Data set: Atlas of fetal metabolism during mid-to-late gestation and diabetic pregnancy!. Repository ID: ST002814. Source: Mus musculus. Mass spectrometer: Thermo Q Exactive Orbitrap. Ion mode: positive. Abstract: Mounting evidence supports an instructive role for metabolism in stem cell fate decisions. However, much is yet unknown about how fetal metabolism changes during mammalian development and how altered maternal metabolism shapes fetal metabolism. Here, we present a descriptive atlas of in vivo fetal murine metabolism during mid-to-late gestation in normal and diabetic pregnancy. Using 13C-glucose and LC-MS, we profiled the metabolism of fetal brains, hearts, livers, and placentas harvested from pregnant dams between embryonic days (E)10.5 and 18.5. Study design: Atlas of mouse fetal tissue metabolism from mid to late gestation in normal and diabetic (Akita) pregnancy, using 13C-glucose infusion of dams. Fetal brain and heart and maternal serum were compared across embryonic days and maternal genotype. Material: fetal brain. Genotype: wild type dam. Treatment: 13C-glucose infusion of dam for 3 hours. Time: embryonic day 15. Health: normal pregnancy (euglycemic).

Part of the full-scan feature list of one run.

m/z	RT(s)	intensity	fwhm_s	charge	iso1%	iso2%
160.878	1020	5.3e4	17	-	-	-
644.707	1020	4.9e4	45	1	18	52
324.855	1020	4.8e4	24	-	-	-
160.846	1020	4.6e4	21	-	-	-
744.663	1020	3.8e4	42	1	33	50
706.707	1020	2.9e4	31	-	-	-
222.901	1020	2.8e4	24	-	-	-
424.811	1020	2.4e4	24	-	-	-
400.767	1020	2.4e4	28	-	-	-
137.980	1020	2.3e4	95	-	-	-
98.926	1020	2.0e4	24	-	-	-
421.172	1020	1.9e4	66	-	-	-
806.664	1020	1.8e4	42	-	-	-
582.707	1020	1.7e4	35	-	-	-
356.777	1020	1.4e4	28	-	-	-
178.847	1020	1.4e4	14	-	-	-
703.670	1020	1.2e4	28	-	-	-
546.749	1020	1.2e4	35	-	-	-
78.938	1020	1.1e4	28	-	-	-
603.715	1020	1.0e4	32	-	-	-
775.662	1020	8.6e3	32	-	-	-
238.875	1024	2.1e5	21	-	-	-
314.787	1024	2.0e5	17	-	-	-
438.787	1024	1.3e5	17	-	-	-
460.769	1024	1.0e5	24	-	-	-
180.871	1024	9.9e4	24	-	-	-
300.811	1024	9.9e4	24	-	-	-
243.980	1024	9.5e4	38	-	-	-
622.725	1024	9.5e4	31	1	9	47
79.990	1024	9.2e4	28	-	-	-
476.743	1024	9.1e4	21	-	-	-
422.813	1024	9.1e4	24	-	-	-
234.839	1024	8.8e4	21	-	-	-
378.785	1024	7.8e4	21	-	-	-
522.770	1024	7.1e4	28	-	-	-
398.769	1024	6.9e4	28	-	-	-
198.923	1024	6.6e4	56	-	-	-
538.743	1024	6.5e4	21	-	-	-
316.785	1024	6.3e4	24	-	-	-
660.681	1024	6.2e4	28	1	16	49
362.811	1024	6.0e4	24	-	-	-
94.905	1024	5.0e4	17	-	-	-
440.785	1024	4.8e4	17	-	-	-
240.873	1024	4.7e4	21	-	-	-
354.779	1024	4.7e4	24	-	-	-
160.923	1024	4.6e4	28	-	-	-
94.940	1024	4.6e4	17	-	-	-
478.741	1024	4.0e4	17	-	-	-
462.767	1024	3.9e4	28	-	-	-
560.725	1024	3.8e4	31	-	-	-
540.742	1024	3.3e4	21	-	-	-
676.655	1024	2.7e4	21	-	-	-
524.768	1024	2.6e4	24	-	-	-
94.919	1024	2.6e4	28	-	-	-
822.637	1024	2.5e4	24	-	-	-
160.957	1024	2.5e4	28	-	-	-
94.955	1024	2.4e4	21	-	-	-
844.620	1024	2.2e4	42	-	-	-
860.593	1024	2.1e4	24	-	-	-
94.927	1024	2.0e4	18	-	-	-
280.827	1024	1.8e4	17	-	-	-
742.657	1024	1.8e4	21	-	-	-
416.741	1024	1.7e4	21	-	-	-
944.577	1024	1.7e4	35	-	-	-
562.723	1024	1.7e4	49	-	-	-
740.654	1024	1.7e4	18	-	-	-
678.653	1024	1.7e4	21	-	-	-
752.648	1024	1.5e4	18	-	-	-
838.611	1024	1.4e4	18	-	-	-
741.659	1024	1.3e4	14	-	-	-
684.693	1024	1.3e4	32	-	-	-
498.725	1024	1.2e4	49	-	-	-
876.566	1024	1.2e4	14	-	-	-
198.898	1024	1.2e4	28	-	-	-
846.618	1024	1.2e4	42	-	-	-
626.725	1024	1.2e4	28	-	-	-
380.783	1024	1.2e4	17	-	-	-
94.943	1024	1.1e4	21	-	-	-
332.161	1024	1.1e4	31	-	-	-
81.988	1024	1.1e4	21	-	-	-
702.671	1024	1.1e4	32	-	-	-
683.694	1024	1.1e4	49	-	-	-
898.548	1024	1.0e4	24	-	-	-
342.827	1024	1.0e4	17	-	-	-
178.938	1024	1.0e4	17	-	-	-
698.636	1024	9.3e3	49	-	-	-
776.662	1024	9.1e3	32	-	-	-
302.809	1024	9.0e3	14	-	-	-
351.098	1024	8.7e3	31	-	-	-
864.592	1024	7.6e3	21	-	-	-
148.097	1024	7.0e3	347	-	-	-
288.006	1027	1.1e5	56	1	10	16
638.699	1027	6.9e4	21	-	-	-
277.094	1027	6.1e4	73	1	15	14
232.040	1027	4.8e4	42	-	-	-
760.637	1027	3.8e4	24	-	-	-
640.698	1027	3.7e4	21	1	35	44
722.681	1027	3.6e4	24	-	-	-
414.743	1027	3.6e4	21	-	-	-
172.919	1027	2.9e4	70	-	-	-
160.880	1027	2.9e4	24	-	-	-
176.847	1027	2.6e4	21	-	-	-
738.654	1027	2.5e4	21	-	-	-
370.753	1027	2.5e4	21	-	-	-
153.958	1027	2.3e4	91	-	-	-
576.699	1027	2.2e4	21	-	-	-
762.636	1027	2.1e4	28	-	-	-
176.865	1027	1.9e4	17	-	-	-
724.680	1027	1.9e4	24	-	-	-
862.592	1027	1.8e4	24	-	-	-
824.636	1027	1.7e4	24	-	-	-
176.843	1027	1.6e4	17	-	-	-
776.611	1027	1.5e4	14	-	-	-
598.680	1027	1.5e4	24	-	-	-
157.979	1027	1.5e4	70	-	-	-
578.697	1027	1.4e4	18	-	-	-
798.592	1027	1.4e4	28	-	-	-
691.680	1027	1.3e4	21	-	-	-
692.681	1027	1.3e4	28	-	-	-
960.549	1027	1.2e4	21	-	-	-
946.573	1027	1.2e4	32	-	-	-
734.671	1027	1.2e4	32	-	-	-
842.613	1027	1.2e4	18	-	-	-
882.574	1027	1.2e4	35	-	-	-
783.650	1027	1.1e4	28	-	-	-
708.706	1027	1.1e4	45	-	-	-
653.693	1027	1.0e4	28	-	-	-
112.931	1027	1.0e4	84	-	-	-
733.671	1027	9.5e3	35	-	-	-
800.589	1027	9.0e3	21	-	-	-
602.715	1027	9.0e3	42	-	-	-
826.638	1027	8.7e3	24	-	-	-
884.570	1027	8.3e3	17	-	-	-
462.145	1027	8.1e3	107	-	-	-
200.921	1027	7.0e3	52	-	-	-
552.737	1027	6.5e3	42	-	-	-
94.933	1031	2.1e4	28	-	-	-
782.618	1031	1.5e4	42	-	-	-
245.978	1031	1.4e4	35	-	-	-
633.716	1031	9.6e3	49	-	-	-
680.655	1031	9.5e3	14	-	-	-
650.689	1031	9.5e3	14	-	-	-
436.724	1031	9.3e3	49	-	-	-
610.703	1031	8.9e3	42	-	-	-
711.657	1031	8.6e3	45	-	-	-
89.071	1031	8.5e3	163	-	-	-
250.154	1034	1.0e4	21	-	-	-
753.649	1034	9.1e3	31	-	-	-
611.702	1034	8.2e3	49	-	-	-
634.715	1034	8.1e3	38	-	-	-
666.689	1038	7.0e3	18	-	-	-
712.715	1038	6.3e3	18	-	-	-
574.803	1041	6.1e3	14	-	-	-
128.071	1041	5.6e3	326	-	-	-
306.857	1045	6.5e3	14	-	-	-
612.759	1045	6.1e3	18	-	-	-
151.086	1045	5.1e3	156	-	-	-
198.123	1048	4.8e3	180	-	-	-
212.071	1052	6.3e3	35	-	-	-
568.711	1052	5.3e3	17	-	-	-
117.139	1052	5.1e3	299	-	-	-
117.091	1052	4.9e3	124	-	-	-
201.123	1052	4.4e3	25	-	-	-
591.725	1055	6.7e3	28	-	-	-
778.610	1055	6.3e3	14	-	-	-
101.071	1055	5.2e3	187	-	-	-
421.321	1055	4.5e3	35	-	-	-
212.015	1059	3.5e4	59	-	-	-
776.611	1059	8.3e3	21	-	-	-
619.689	1059	6.8e3	21	-	-	-
484.727	1059	4.6e3	14	-	-	-
147.168	1062	5.8e3	204	-	-	-
376.802	1062	5.6e3	28	-	-	-
134.081	1062	4.9e3	312	-	-	-
380.783	1062	4.7e3	14	-	-	-
203.223	1062	4.1e3	35	-	-	-
254.864	1066	2.3e4	35	-	-	-
336.810	1066	1.9e4	28	-	-	-
418.755	1066	1.1e4	31	-	-	-
372.778	1066	1.1e4	28	-	-	-
402.781	1066	7.8e3	31	-	-	-
387.962	1066	6.5e3	24	-	-	-
228.885	1066	5.3e3	17	-	-	-
234.865	1069	1.8e4	24	-	-	-
212.852	1069	1.4e4	28	-	-	-
332.788	1069	1.3e4	31	-	-	-
290.831	1069	1.2e4	28	-	-	-
454.724	1069	1.0e4	28	-	-	-
236.863	1069	7.3e3	31	-	-	-
252.841	1069	6.8e3	21	-	-	-
536.669	1069	6.5e3	24	-	-	-
280.844	1069	6.0e3	24	-	-	-
292.830	1069	5.8e3	17	-	-	-
250.807	1069	5.1e3	17	-	-	-
256.862	1069	5.1e3	17	-	-	-
334.787	1069	5.0e3	17	-	-	-
194.877	1073	3.6e4	39	-	-	-
250.843	1073	3.1e4	31	-	-	-
152.920	1073	2.4e4	32	-	-	-
316.814	1073	1.6e4	28	-	-	-
320.836	1073	1.4e4	42	-	-	-
356.803	1073	1.4e4	35	-	-	-
332.841	1073	1.2e4	28	-	-	-
250.896	1073	1.2e4	28	-	-	-
410.819	1073	1.1e4	17	-	-	-
438.750	1073	1.1e4	35	-	-	-
235.903	1073	9.2e3	32	-	-	-
520.693	1073	7.4e3	24	-	-	-
282.880	1073	6.8e3	35	-	-	-
294.885	1073	6.4e3	14	-	-	-
154.918	1073	6.0e3	28	-	-	-
358.800	1073	5.3e3	14	-	-	-
414.788	1073	5.3e3	14	-	-	-
150.026	1073	3.9e3	60	-	-	-
212.176	1076	4.4e4	70	-	-	-
218.891	1076	2.5e4	28	-	-	-
238.891	1076	1.8e4	42	-	-	-
274.858	1076	1.6e4	28	-	-	-
174.896	1076	1.3e4	35	-	-	-
118.120	1076	7.7e3	323	-	-	-
316.868	1076	7.5e3	25	-	-	-
220.889	1076	7.5e3	21	-	-	-
422.776	1076	6.5e3	21	-	-	-
212.912	1076	6.0e3	18	-	-	-
276.856	1076	5.3e3	14	-	-	-
156.945	1080	2.1e4	32	-	-	-
196.878	1080	1.2e4	25	-	-	-
372.863	1080	8.7e3	21	-	-	-
200.935	1080	7.8e3	67	-	-	-
212.941	1080	7.1e3	36	-	-	-
328.873	1080	6.5e3	18	-	-	-
371.988	1080	4.9e3	14	-	-	-
234.869	1083	3.0e4	25	-	-	-
266.865	1083	2.8e4	25	-	-	-
300.841	1083	1.5e4	25	-	-	-
211.957	1083	1.3e4	35	-	-	-
328.865	1083	1.3e4	25	-	-	-
258.884	1083	1.3e4	25	-	-	-
394.845	1083	1.2e4	21	-	-	-
235.956	1083	9.2e3	35	-	-	-
118.053	1083	7.1e3	163	-	-	-
244.925	1083	6.9e3	32	-	-	-
228.006	1083	6.2e3	25	-	-	-
152.923	1083	5.7e3	18	-	-	-
350.847	1083	5.4e3	18	-	-	-
209.069	1087	6.7e4	74	1	9	7
184.920	1087	5.7e4	36	-	-	-
142.026	1087	3.1e4	57	-	-	-
178.903	1087	3.1e4	43	-	-	-
202.918	1087	2.6e4	29	-	-	-
136.946	1087	2.2e4	32	-	-	-
289.933	1087	2.0e4	36	-	-	-
219.929	1087	1.7e4	36	-	-	-
158.922	1087	1.5e4	36	-	-	-
356.889	1087	1.4e4	36	-	-	-
234.922	1087	1.3e4	32	-	-	-
242.910	1087	1.1e4	29	-	-	-
290.917	1087	1.1e4	29	-	-	-
222.917	1087	1.0e4	32	-	-	-
218.042	1087	1.0e4	43	-	-	-
454.812	1087	6.8e3	18	-	-	-
278.911	1087	6.6e3	25	-	-	-
313.933	1087	6.3e3	36	-	-	-
235.117	1087	5.9e3	316	-	-	-
266.907	1087	5.5e3	25	-	-	-
204.915	1087	5.5e3	29	-	-	-
322.902	1087	5.0e3	25	-	-	-
186.918	1087	4.8e3	14	-	-	-
334.873	1087	4.4e3	39	-	-	-
406.801	1087	4.2e3	15	-	-	-
316.896	1087	4.1e3	18	-	-	-
138.944	1087	3.8e3	18	-	-	-
187.107	1087	3.8e3	40	-	-	-
218.895	1090	3.4e4	43	-	-	-
250.891	1090	1.3e4	36	-	-	-
180.904	1090	1.3e4	32	-	-	-
312.899	1090	1.3e4	39	-	-	-
284.867	1090	1.2e4	43	-	-	-
434.867	1090	1.1e4	47	-	-	-
378.873	1090	9.4e3	121	-	-	-
312.891	1090	7.5e3	32	-	-	-
308.881	1090	4.8e3	25	-	-	-
228.910	1090	4.3e3	14	-	-	-
367.910	1094	8.9e3	71	-	-	-
390.876	1097	1.1e4	43	-	-	-
438.838	1097	1.0e4	103	-	-	-
175.119	1097	8.2e3	156	-	-	-
268.103	1097	4.1e3	25	-	-	-
118.091	1097	3.9e3	14	-	-	-
156.980	1097	3.4e3	25	-	-	-
212.053	1101	1.3e4	78	-	-	-
212.078	1101	7.2e3	71	-	-	-
143.030	1101	4.2e3	75	-	-	-
169.086	1101	3.9e3	32	-	-	-
76.040	1105	2.4e4	356	-	-	-
206.943	1105	7.1e3	253	-	-	-
118.073	1105	6.3e3	180	-	-	-
198.961	1105	5.3e3	270	-	-	-
100.025	1105	3.6e3	71	-	-	-
268.893	1108	1.2e4	235	-	-	-
296.917	1108	5.4e3	68	-	-	-
144.138	1108	4.0e3	121	-	-	-
140.971	1112	2.5e4	278	-	-	-
99.056	1112	4.5e3	142	-	-	-
84.045	1112	4.1e3	61	-	-	-
159.995	1112	3.8e3	64	-	-	-
178.956	1112	3.5e3	32	-	-	-
136.021	1115	3.4e4	127	-	-	-
186.944	1115	3.3e4	280	-	-	-
226.936	1115	1.3e4	180	-	-	-
234.917	1115	9.0e3	127	-	-	-
180.964	1115	5.2e3	267	-	-	-
274.935	1115	4.6e3	53	-	-	-
128.953	1119	9.0e4	257	-	-	-
212.011	1119	4.9e4	18	-	-	-
228.950	1119	1.0e4	274	-	-	-
196.118	1119	4.4e3	106	-	-	-
171.053	1119	4.2e3	53	-	-	-
212.062	1123	5.1e4	14	-	-	-
202.921	1123	4.3e4	280	-	-	-
212.125	1123	2.2e4	28	-	-	-
422.863	1123	1.0e4	211	-	-	-
188.941	1123	6.2e3	270	-	-	-
188.092	1123	4.6e3	78	-	-	-
143.070	1123	4.1e3	25	-	-	-
122.970	1123	4.0e3	106	-	-	-
212.178	1126	5.0e4	46	-	-	-
406.886	1126	8.2e3	246	-	-	-
212.050	1126	6.9e3	36	-	-	-
340.040	1126	4.6e3	18	-	-	-
292.907	1126	4.2e3	60	-	-	-
201.972	1126	3.5e3	85	-	-	-
118.091	1126	3.5e3	96	-	-	-
212.129	1130	4.6e4	82	-	-	-
168.946	1130	4.0e4	197	-	-	-
212.137	1130	1.3e4	64	-	-	-
118.101	1130	6.4e3	71	-	-	-
171.172	1130	5.9e3	194	-	-	-
306.928	1130	5.7e3	267	-	-	-
161.050	1130	4.4e3	36	-	-	-
213.016	1130	3.6e3	39	-	-	-
142.948	1133	2.6e4	267	-	-	-
164.930	1133	1.4e4	201	-	-	-
189.123	1133	4.0e3	89	-	-	-
370.233	1133	3.7e3	22	-	-	-
84.081	1133	3.4e3	43	-	-	-
205.118	1133	3.3e3	42	-	-	-
184.961	1137	7.3e3	274	-	-	-
297.947	1137	4.4e3	29	-	-	-
316.990	1137	4.1e3	42	-	-	-
285.199	1137	3.7e3	71	-	-	-
140.959	1137	3.5e3	57	-	-	-
240.918	1137	3.3e3	46	-	-	-
384.904	1140	6.7e3	277	-	-	-
220.925	1140	6.3e3	239	-	-	-
212.014	1144	4.9e4	35	-	-	-
319.929	1144	4.0e3	109	-	-	-
200.950	1144	3.7e3	99	-	-	-
119.086	1144	3.4e3	32	-	-	-
223.986	1144	3.2e3	32	-	-	-
143.039	1147	1.5e5	319	-	-	-
150.076	1147	5.6e3	295	-	-	-
223.954	1147	4.9e3	246	-	-	-
160.108	1147	4.1e3	86	-	-	-
330.201	1147	4.1e3	89	-	-	-
215.157	1147	3.4e3	39	-	-	-
212.174	1151	3.5e4	18	-	-	-
262.938	1151	7.0e3	274	-	-	-
198.016	1151	5.0e3	267	-	-	-
186.045	1151	3.7e3	60	-	-	-
178.956	1151	3.5e3	39	-	-	-
212.012	1154	4.2e4	32	-	-	-
195.974	1154	4.4e3	60	-	-	-
296.925	1158	2.5e4	287	-	-	-
340.915	1158	1.9e4	280	-	-	-
162.070	1158	1.1e4	320	-	-	-
223.980	1158	6.5e3	267	-	-	-
239.932	1158	5.7e3	260	-	-	-
419.892	1158	5.0e3	221	-	-	-
278.927	1158	5.0e3	260	-	-	-
370.233	1158	4.0e3	64	-	-	-
216.123	1158	4.0e3	74	-	-	-
212.114	1162	7.7e3	71	-	-	-
143.070	1162	4.8e3	53	-	-	-
187.096	1162	4.6e3	249	-	-	-
179.010	1162	4.5e3	266	-	-	-
458.885	1162	4.4e3	141	-	-	-
167.147	1162	4.3e3	100	-	-	-
225.123	1162	4.1e3	89	-	-	-
171.120	1162	4.1e3	53	-	-	-
232.117	1162	4.0e3	25	-	-	-
212.178	1165	5.4e4	29	-	-	-
212.139	1165	1.1e4	39	-	-	-
235.977	1165	5.1e3	267	-	-	-
226.097	1165	4.0e3	184	-	-	-
116.107	1165	3.4e3	36	-	-	-
362.897	1169	9.0e3	273	-	-	-
359.921	1169	7.3e3	267	-	-	-
536.862	1169	4.6e3	78	-	-	-
299.305	1169	4.5e3	60	-	-	-
